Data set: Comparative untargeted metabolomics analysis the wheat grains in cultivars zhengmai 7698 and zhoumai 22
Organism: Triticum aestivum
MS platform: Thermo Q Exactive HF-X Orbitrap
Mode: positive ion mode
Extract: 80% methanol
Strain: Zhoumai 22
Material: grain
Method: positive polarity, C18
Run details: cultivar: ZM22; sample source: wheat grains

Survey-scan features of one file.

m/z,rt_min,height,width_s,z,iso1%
390.7729,11.47,6.0e6,15,2,62
410.3176,11.47,4.4e6,5,-,-
653.4517,11.47,3.7e6,7,1,49
433.3075,11.48,1.8e7,6,1,31
184.9735,11.48,7.4e6,19,-,-
184.0735,11.48,7.4e6,14,-,-
339.2894,11.48,6.9e6,14,-,-
191.1068,11.48,6.8e6,5,-,-
602.5113,11.48,6.8e6,7,-,-
418.8794,11.48,5.4e6,7,-,-
721.1849,11.48,5.2e6,6,-,-
722.1855,11.48,4.6e6,5,1,60
491.2948,11.50,1.7e7,7,2,56
350.8922,11.50,1.1e7,9,-,-
152.9471,11.50,5.9e6,23,-,-
409.3289,11.51,1.5e7,5,1,25
284.2947,11.51,6.1e6,6,-,-
480.8496,11.51,5.1e6,9,-,-
583.3967,11.51,4.3e6,5,-,-
681.5066,11.51,4.0e6,12,1,54
758.6322,11.51,3.9e6,8,-,-
823.6431,11.51,3.8e6,21,1,50
647.4857,11.52,1.8e7,7,1,39
875.4887,11.52,4.4e6,23,-,-
282.9051,11.53,1.5e7,19,-,-
813.6197,11.53,4.7e6,17,-,-
471.2992,11.53,4.1e6,5,-,-
567.4289,11.54,6.9e6,5,2,64
438.3427,11.54,4.2e6,5,-,-
478.3292,11.55,2.0e7,21,-,-
321.3152,11.55,1.1e7,6,1,25
314.9311,11.55,7.2e6,15,-,-
697.6581,11.55,6.7e6,5,1,59
412.8629,11.55,6.5e6,15,-,-
675.6763,11.55,5.9e6,4,1,46
408.3145,11.55,4.6e6,4,-,-
768.5187,11.55,4.0e6,8,-,-
653.4779,11.55,3.7e6,7,-,-
376.2981,11.56,1.4e7,7,1,26
779.4730,11.56,1.3e7,22,-,-
